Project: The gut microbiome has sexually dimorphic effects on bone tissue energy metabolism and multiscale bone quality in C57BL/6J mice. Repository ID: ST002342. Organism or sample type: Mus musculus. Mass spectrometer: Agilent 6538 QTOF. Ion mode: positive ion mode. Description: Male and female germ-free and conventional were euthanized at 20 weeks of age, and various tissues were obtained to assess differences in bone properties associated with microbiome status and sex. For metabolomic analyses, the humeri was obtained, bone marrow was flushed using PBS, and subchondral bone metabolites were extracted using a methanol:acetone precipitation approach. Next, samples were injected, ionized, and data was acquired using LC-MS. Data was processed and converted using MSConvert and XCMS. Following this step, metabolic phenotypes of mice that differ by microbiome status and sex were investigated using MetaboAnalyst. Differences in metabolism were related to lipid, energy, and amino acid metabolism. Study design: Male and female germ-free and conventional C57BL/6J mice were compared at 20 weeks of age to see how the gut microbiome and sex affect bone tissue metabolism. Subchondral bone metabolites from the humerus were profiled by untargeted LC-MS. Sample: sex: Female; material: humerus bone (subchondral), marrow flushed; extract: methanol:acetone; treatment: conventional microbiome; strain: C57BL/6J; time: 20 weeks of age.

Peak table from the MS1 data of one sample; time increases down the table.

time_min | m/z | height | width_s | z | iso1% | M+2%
7.48 | 734.557 | 2.0e3 | 8 | - | - | -
7.48 | 124.229 | 1.7e3 | 10 | - | - | -
7.48 | 292.869 | 1.6e3 | 8 | - | - | -
7.48 | 124.268 | 1.6e3 | 12 | - | - | -
7.50 | 117.957 | 2.7e3 | 61 | - | - | -
7.50 | 149.935 | 2.2e3 | 63 | - | - | -
7.50 | 194.854 | 2.0e3 | 33 | - | - | -
7.50 | 194.932 | 1.5e3 | 19 | - | - | -
7.52 | 220.854 | 4.2e3 | 29 | - | - | -
7.52 | 120.964 | 4.0e3 | 14 | - | - | -
7.55 | 162.916 | 6.2e3 | 90 | - | - | -
7.55 | 174.874 | 5.4e3 | 71 | - | - | -
7.55 | 174.143 | 4.5e3 | 128 | - | - | -
7.55 | 124.160 | 2.8e3 | 10 | - | - | -
7.57 | 105.940 | 2.5e3 | 37 | - | - | -
7.57 | 118.964 | 1.5e3 | 8 | - | - | -
7.59 | 221.874 | 3.1e3 | 60 | - | - | -
7.59 | 133.964 | 3.0e3 | 90 | - | - | -
7.59 | 161.977 | 2.3e3 | 12 | - | - | -
7.61 | 140.915 | 3.9e3 | 80 | - | - | -
7.61 | 220.875 | 3.5e3 | 31 | - | - | -
7.61 | 308.841 | 1.9e3 | 18 | - | - | -
7.64 | 217.103 | 4.2e3 | 42 | - | - | -
7.64 | 256.902 | 3.3e3 | 90 | - | - | -
7.64 | 232.886 | 3.2e3 | 74 | - | - | -
7.64 | 125.964 | 2.9e3 | 29 | - | - | -
7.64 | 130.155 | 2.6e3 | 38 | - | - | -
7.64 | 160.943 | 2.1e3 | 27 | - | - | -
7.64 | 124.191 | 1.7e3 | 27 | - | - | -
7.64 | 124.264 | 1.5e3 | 12 | - | - | -
7.66 | 125.984 | 4.1e3 | 89 | - | - | -
7.66 | 197.891 | 2.5e3 | 40 | - | - | -
7.66 | 413.304 | 2.5e3 | 54 | - | - | -
7.66 | 144.927 | 2.2e3 | 14 | - | - | -
7.66 | 220.932 | 2.1e3 | 37 | - | - | -
7.66 | 124.202 | 1.7e3 | 8 | - | - | -
7.68 | 162.939 | 2.0e3 | 37 | - | - | -
7.70 | 469.252 | 6.9e3 | 7 | 3 | 82 | -
7.70 | 692.378 | 6.3e3 | 10 | 2 | 77 | -
7.70 | 305.154 | 1.6e3 | 15 | - | - | -
